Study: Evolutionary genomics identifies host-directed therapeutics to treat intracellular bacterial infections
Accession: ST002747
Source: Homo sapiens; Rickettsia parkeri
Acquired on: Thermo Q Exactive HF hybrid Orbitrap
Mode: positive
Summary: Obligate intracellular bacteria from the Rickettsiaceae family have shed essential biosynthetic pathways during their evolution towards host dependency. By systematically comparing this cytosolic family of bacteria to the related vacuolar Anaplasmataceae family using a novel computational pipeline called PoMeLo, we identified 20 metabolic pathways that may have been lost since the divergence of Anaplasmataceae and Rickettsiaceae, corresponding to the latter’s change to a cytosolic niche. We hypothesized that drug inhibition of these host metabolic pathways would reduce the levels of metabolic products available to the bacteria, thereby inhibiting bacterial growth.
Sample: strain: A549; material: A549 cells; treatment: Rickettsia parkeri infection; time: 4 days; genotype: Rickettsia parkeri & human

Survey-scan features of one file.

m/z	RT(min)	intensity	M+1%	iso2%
630.1274	9.71	1.3e6	-	-
525.2740	9.71	7.6e5	-	-
304.1865	9.71	7.4e5	13	-
401.2362	9.71	7.1e5	69	-
630.5277	9.71	5.5e5	-	-
787.4071	9.71	5.4e5	61	-
787.1574	9.71	5.3e5	98	-
525.1073	9.71	4.8e5	104	-
820.5493	9.71	2.7e5	-	-
248.0877	9.71	5.9e5	-	-
359.1922	9.71	5.4e5	-	-
314.6684	9.71	4.0e5	-	-
77.0390	9.71	3.9e5	-	-
250.0933	9.71	3.6e5	-	-
298.0966	9.71	3.2e5	-	-
572.3225	9.71	2.9e5	101	-
627.3242	9.71	2.5e5	-	-
626.3558	9.71	2.4e5	-	-
568.7064	9.71	2.4e5	-	-
248.6656	9.72	1.6e6	21	-
321.7059	9.72	7.2e5	-	-
454.1554	9.72	4.9e5	-	-
634.2187	9.72	3.9e5	-	-
274.0919	9.72	3.1e5	-	-
374.1289	9.72	2.6e5	-	-
651.2452	9.73	6.9e5	22	-
446.2357	9.73	5.3e5	-	-
375.1985	9.73	2.7e5	-	-
271.6867	9.73	2.6e5	-	-
184.0639	9.74	1.8e6	-	-
184.0657	9.74	1.2e6	-	-
370.7297	9.74	7.3e5	44	-
288.6786	9.74	6.4e5	44	-
531.2991	9.74	5.2e5	53	-
184.1210	9.74	5.0e5	-	-
496.3240	9.74	3.5e5	39	-
678.8439	9.74	3.2e5	-	-
292.1024	9.74	3.1e5	-	-
347.1921	9.74	2.8e5	-	-
624.5209	9.74	2.8e5	-	-
679.0946	9.74	2.4e5	-	-
624.3207	9.74	2.3e5	-	-
184.0828	9.74	1.9e6	-	-
406.2482	9.74	1.8e6	46	-
284.1351	9.74	1.5e6	18	-
332.5617	9.74	1.4e6	28	-
170.0576	9.74	1.1e6	-	-
213.0981	9.74	9.6e5	-	-
86.0964	9.74	7.4e5	-	-
185.0705	9.74	7.0e5	-	-
184.0283	9.74	6.7e5	-	-
762.0928	9.74	6.1e5	34	-
233.1436	9.74	4.9e5	-	-
747.0582	9.74	4.6e5	147	-
686.0977	9.74	4.3e5	-	-
875.6930	9.74	4.1e5	-	-
208.6526	9.74	3.3e5	-	-
306.0931	9.74	2.3e5	-	-
520.4357	9.74	2.3e5	62	-
184.0809	9.75	1.7e6	-	-
432.2199	9.75	1.3e6	16	-
73.7892	9.75	9.2e5	-	-
184.0884	9.75	4.7e5	-	-
73.7905	9.75	4.7e5	-	-
166.0261	9.75	3.8e5	-	-
166.0305	9.75	2.6e5	-	-
875.4420	9.75	2.5e5	130	-
570.7615	9.75	2.3e5	-	-
393.1613	9.76	6.5e5	-	-
77.0390	9.76	4.5e5	-	-
647.3728	9.76	3.0e5	90	-
675.7411	9.76	2.3e5	-	-
401.1512	9.76	2.3e5	-	-
136.0618	9.76	2.3e6	-	-
675.9419	9.76	3.8e5	-	-
516.2595	9.76	3.5e5	46	-
735.2725	9.76	2.5e5	-	-
179.0483	9.77	6.1e5	-	-
349.7315	9.77	6.1e5	50	-
442.7635	9.77	5.4e5	53	-
100.0757	9.78	2.0e6	-	-
93.0738	9.78	1.5e6	-	-
285.1192	9.78	1.3e6	16	-
514.6060	9.78	8.7e5	61	-
303.1772	9.78	7.9e5	-	-
676.1425	9.78	5.6e5	-	-
680.3408	9.78	4.5e5	67	-
395.1089	9.78	2.5e5	-	-
673.7398	9.78	9.1e5	-	-
77.0389	9.78	4.4e5	-	-
673.1385	9.79	2.7e6	-	-
673.3391	9.79	2.4e6	-	-
243.1087	9.79	1.4e6	9	-
305.1817	9.79	1.3e6	15	-
672.9379	9.79	1.3e6	39	-
222.6556	9.79	4.1e5	-	-
251.1663	9.79	3.4e5	-	-
841.4210	9.79	2.9e5	-	-
194.6495	9.79	2.3e5	-	-
673.5396	9.80	1.9e6	-	-
277.1394	9.80	1.1e6	-	-
270.1195	9.80	6.9e5	-	-
756.0689	9.80	4.5e5	91	-
207.0052	9.80	4.3e5	-	-
184.9855	9.80	3.4e5	-	-
841.1716	9.80	2.8e5	93	-
278.6944	9.81	2.3e6	28	-
225.0158	9.81	1.5e6	5	-
243.0263	9.81	1.3e6	-	-
401.0607	9.81	1.3e6	13	-
127.0390	9.81	1.1e6	-	-
418.2609	9.81	1.1e6	31	-
283.0188	9.81	7.7e5	-	-
444.1030	9.81	4.5e5	-	-
522.9389	9.81	3.0e5	94	-
521.0666	9.81	2.4e5	-	-
415.2606	9.81	3.0e5	68	-
692.8936	9.81	2.5e5	76	-
214.1087	9.81	2.3e5	-	-
307.7028	9.81	2.3e5	-	-
262.1510	9.82	1.8e6	10	-
715.8597	9.82	1.2e6	71	-
462.2647	9.82	2.7e5	64	-
275.1712	9.83	9.9e5	-	-
77.0390	9.83	5.8e5	-	-
214.0319	9.83	2.9e5	-	-
214.1052	9.83	2.7e5	-	-
289.1617	9.83	1.4e6	12	-
357.0559	9.83	3.1e5	-	-
458.9017	9.83	2.4e5	71	-
489.1146	9.84	1.0e6	15	-
310.0085	9.84	7.1e5	-	-
474.9205	9.84	3.3e5	47	-
488.2826	9.84	3.2e5	-	-
503.7559	9.84	2.8e5	80	-
342.1407	9.84	2.4e5	-	-
411.2460	9.85	3.1e5	-	-
582.0607	9.85	3.0e5	-	-
373.5440	9.85	1.3e6	60	-
206.1267	9.85	9.3e5	18	-
463.2698	9.85	6.8e5	40	-
184.0579	9.85	3.6e5	-	-
405.1974	9.85	2.8e5	-	-
399.2407	9.85	2.8e5	-	-
704.3668	9.85	2.6e5	-	-
88.0215	9.85	2.5e5	-	-
283.1638	9.86	1.1e6	24	-
309.1822	9.86	7.0e5	57	-
122.0812	9.86	6.9e5	-	-
361.1827	9.86	4.2e5	-	-
285.5032	9.86	3.4e5	-	-
333.1768	9.86	3.3e5	-	-
351.6654	9.86	3.2e5	34	-
427.7511	9.86	2.9e5	-	-
245.0565	9.86	2.7e5	-	-
290.1457	9.87	2.3e6	9	-
261.1556	9.87	1.1e6	9	-
532.1872	9.87	4.9e5	-	-
356.0756	9.87	4.3e5	-	-
237.1758	9.87	2.9e5	-	-
191.1025	9.87	2.3e5	-	-
271.1035	9.88	1.6e6	12	-
708.2557	9.88	3.6e5	-	-
725.2819	9.88	3.4e5	-	-
112.0505	9.88	2.4e5	-	-
392.5510	9.88	1.0e6	70	-
420.2527	9.89	1.7e6	46	-
615.1544	9.89	9.5e5	26	-
630.0705	9.89	7.0e5	-	-
458.7228	9.89	5.0e5	43	-
795.6622	9.89	4.3e5	49	-
98.0600	9.89	2.9e5	-	-
706.0656	9.90	1.1e6	25	-
95.0491	9.90	9.5e5	-	-
67.5641	9.90	6.8e5	-	-
436.7382	9.90	6.6e5	48	-
126.0550	9.90	4.6e5	-	-
264.6788	9.90	3.8e5	40	-
67.5653	9.90	3.6e5	-	-
422.0357	9.90	3.3e5	-	-
152.0195	9.90	2.9e5	-	-
214.1462	9.90	2.8e5	-	-
335.7156	9.90	2.6e5	-	-
510.9249	9.90	2.3e5	-	-
262.1397	9.90	1.3e6	15	-
96.0444	9.90	7.9e5	-	-
168.0655	9.90	6.6e5	-	-
69.4559	9.90	2.6e5	-	-
144.0655	9.91	1.3e6	11	-
467.2248	9.91	7.7e5	39	-
311.6744	9.91	6.4e5	41	-
241.0310	9.91	5.1e5	-	-
510.7242	9.91	3.8e5	-	-
291.1296	9.91	3.3e5	-	-
795.4104	9.91	3.0e5	77	-
603.5722	9.91	2.4e5	-	-
214.0703	9.91	2.4e5	-	-
507.7209	9.91	2.3e5	-	-
510.5236	9.92	4.8e5	-	-
470.9258	9.92	4.1e5	102	-
192.1236	9.92	3.1e5	-	-
277.6866	9.92	2.4e5	-	-
84.0444	9.92	2.4e5	-	-
383.2399	9.92	2.3e5	-	-
504.7168	9.92	1.2e6	10	-
93.0738	9.93	1.3e6	-	-
61.0398	9.93	9.6e5	-	-
505.5189	9.93	3.4e5	-	-
717.7050	9.93	2.6e5	169	-
300.6949	9.94	6.2e5	33	-
271.6865	9.94	5.6e5	38	-
187.6417	9.94	3.3e5	-	-
630.8947	9.94	3.3e5	51	-
834.9955	9.94	2.8e5	-	-
319.1613	9.94	2.6e5	-	-
504.9174	9.95	1.9e6	-	-
476.2777	9.95	1.6e6	54	-
74.0964	9.95	1.1e6	-	-
508.2858	9.95	9.7e5	48	-
339.1929	9.95	7.4e5	40	-
630.6444	9.95	4.0e5	93	-
206.0553	9.95	3.2e5	-	-
252.1693	9.95	2.6e5	-	-
340.0807	9.95	2.5e6	11	-
505.1181	9.95	1.4e6	-	-
505.3185	9.95	8.8e5	-	-
252.1625	9.95	8.0e5	26	-
309.1654	9.95	4.6e5	-	-
510.3234	9.95	3.1e5	-	-
499.1104	9.95	2.3e5	-	-
529.2895	9.96	8.4e5	84	-
793.4306	9.96	3.9e5	99	-
180.0878	9.96	3.7e5	-	-
542.0680	9.96	2.5e5	-	-
427.9212	9.97	6.4e5	64	-
603.3519	9.97	3.0e5	76	-
430.2404	9.97	2.9e5	-	-
287.1627	9.97	2.8e5	-	-
554.0780	9.97	1.4e6	16	-
321.1766	9.97	1.2e6	-	-
451.1668	9.97	6.0e5	-	-
133.0276	9.97	2.7e5	-	-
714.7250	9.97	2.7e5	-	-
100.0759	9.98	1.6e6	-	-
77.0390	9.98	5.9e5	-	-
214.1086	9.98	2.7e5	-	-
517.9353	9.99	2.6e5	60	-
779.3358	9.99	2.6e5	-	-
330.2078	10.00	1.4e6	35	-
216.1524	10.00	6.1e5	-	-
431.2974	10.00	4.0e5	28	-
845.8651	10.00	3.5e5	-	-
187.0001	10.00	8.2e5	-	-
499.3114	10.00	3.2e5	-	-
779.6098	10.00	2.7e5	-	-
173.1340	10.00	2.6e5	-	-
441.1107	10.00	2.4e5	-	-
846.1645	10.00	2.3e5	-	-
422.7064	10.01	1.6e6	39	-
249.0539	10.01	4.9e5	-	-
857.5702	10.01	2.5e5	-	-
100.0759	10.02	1.7e6	-	-
469.2699	10.02	5.4e5	49	-
779.8831	10.02	2.3e5	-	-
298.0524	10.03	1.2e6	8	9
589.0445	10.03	6.6e5	-	-
306.1971	10.03	5.2e5	30	-
665.0388	10.03	4.7e5	18	-
779.7006	10.03	3.9e5	-	-
473.1987	10.03	3.3e5	-	-
779.7913	10.03	3.1e5	-	-
857.3693	10.03	2.7e5	-	-
422.0358	10.04	2.2e6	11	-
567.0622	10.04	9.0e5	21	-
64.8975	10.04	5.7e5	-	-
64.8986	10.04	3.2e5	-	-
443.7589	10.04	2.7e5	69	-
249.1634	10.04	2.5e5	-	-
214.6397	10.04	2.5e5	-	-
146.0195	10.04	2.4e5	-	-
97.0284	10.05	3.7e5	-	-
779.4263	10.05	3.7e5	-	-
261.0369	10.06	1.1e6	-	-
713.4243	10.06	4.0e5	73	-
590.0322	10.06	2.8e5	59	-
292.0426	10.06	2.6e5	-	-
505.2566	10.06	2.6e5	48	-
128.0192	10.07	2.7e6	-	-
687.0086	10.07	2.3e5	-	-
123.0403	10.07	1.2e6	-	-
475.9522	10.07	9.7e5	66	-
156.5925	10.07	8.4e5	14	-
200.6368	10.07	3.5e5	-	-
93.0738	10.08	1.1e6	-	-
94.0451	10.08	9.1e5	-	-
61.0398	10.08	9.0e5	-	-
444.7321	10.08	4.5e5	41	-
462.2622	10.08	4.0e5	31	-
273.1738	10.08	3.5e5	32	-
155.0301	10.09	9.9e5	-	-
203.0066	10.09	9.2e5	17	-
293.1355	10.09	3.5e5	-	-
857.4702	10.09	3.5e5	-	-
249.0122	10.09	2.7e5	-	-
538.0832	10.09	2.6e5	-	-
590.0894	10.10	1.2e6	17	-
444.0313	10.10	4.1e5	-	-
669.6165	10.10	4.0e5	125	-
347.2287	10.10	3.1e5	-	-
632.8103	10.10	2.7e5	-	-
319.6719	10.10	2.6e5	30	-
439.8932	10.10	2.3e5	94	-
669.8669	10.10	4.4e5	60	-
449.0633	10.10	4.0e5	21	-
82.0138	10.10	2.7e5	-	-
100.0757	10.11	2.1e6	-	-
82.5371	10.11	8.5e5	-	-
111.0095	10.11	7.3e5	-	-
129.0200	10.11	5.2e5	-	-
241.9993	10.11	3.4e5	-	-
323.0909	10.11	2.5e5	-	-
95.0491	10.12	1.1e6	9	-
265.0155	10.12	1.0e6	24	28
94.0451	10.12	1.0e6	-	-
152.0360	10.12	2.7e6	9	8
169.0457	10.12	1.8e6	14	16
192.0617	10.12	9.0e5	-	-
355.0188	10.12	8.1e5	-	-
207.9855	10.12	8.0e5	-	-
654.0606	10.12	5.0e5	22	-
316.9869	10.12	3.4e5	30	-
214.0329	10.12	3.2e5	-	-
225.9959	10.12	3.2e5	-	-
635.1271	10.15	9.8e5	43	28
61.0398	10.15	9.4e5	-	-
307.0831	10.16	1.7e6	24	-
284.1716	10.16	1.2e6	14	-
179.0484	10.16	8.3e5	-	-
68.1274	10.16	5.2e5	-	-
146.1651	10.16	4.8e5	-	-
318.0678	10.16	4.4e5	40	-
308.0910	10.16	3.1e5	-	-
312.1775	10.16	3.1e5	-	-
68.1286	10.16	2.6e5	-	-
506.0839	10.16	2.3e5	-	-
153.2871	10.16	2.3e5	-	-
624.1440	10.16	2.3e5	58	-
355.0739	10.17	2.2e6	10	8
166.1137	10.17	9.6e5	15	-
750.0727	10.17	5.5e5	70	-
733.1056	10.17	2.9e5	36	-
455.2544	10.17	2.4e5	52	-
303.2137	10.18	7.3e5	12	-
423.2329	10.18	6.6e5	48	-
383.5293	10.20	4.5e5	25	-
152.1106	10.20	3.8e5	-	-
487.2132	10.21	4.2e5	-	-
216.6318	10.21	3.3e5	-	-
61.0398	10.22	1.0e6	-	-
180.6211	10.22	2.4e5	-	-
275.2077	10.22	3.6e5	-	-
545.2753	10.22	2.3e5	59	-
100.0757	10.23	2.0e6	-	-
428.0365	10.23	2.0e6	-	-
341.0031	10.24	2.7e6	7	-
322.9926	10.24	1.6e6	9	-
606.0840	10.24	3.8e5	-	-
403.9991	10.24	3.3e5	-	-
249.0541	10.24	3.3e5	-	-
363.8526	10.24	2.8e5	47	-
220.0815	10.24	2.3e5	-	-
422.0357	10.25	9.4e5	13	-
603.0113	10.25	6.6e5	33	20
97.0284	10.25	2.9e5	-	-
581.0412	10.26	1.3e6	17	8
66.4507	10.26	4.1e5	-	-
567.2932	10.27	2.5e5	61	-
95.0491	10.27	1.2e6	-	-
214.0737	10.27	4.4e5	-	-
110.0087	10.28	2.8e6	-	-
128.0192	10.29	2.3e6	-	-
565.1033	10.29	4.6e5	56	-
484.5183	10.29	4.0e5	-	-
484.8044	10.29	3.8e5	-	-
564.9360	10.29	3.6e5	100	-
484.6613	10.29	2.7e5	-	-
552.2885	10.29	2.4e5	-	-
484.3751	10.29	2.3e5	-	-
61.0398	10.29	1.1e6	-	-
847.4029	10.29	2.4e5	-	-
706.2258	10.30	3.1e5	-	-
706.3688	10.30	2.4e5	-	-
243.0739	10.31	3.7e5	-	-
640.0450	10.34	3.7e5	17	-
515.7674	10.34	2.3e5	43	-
100.0757	10.35	2.0e6	-	-
706.0824	10.35	3.5e5	-	-
823.4272	10.35	3.4e5	-	-
587.6184	10.35	2.4e5	86	-
823.5949	10.36	5.1e5	-	-
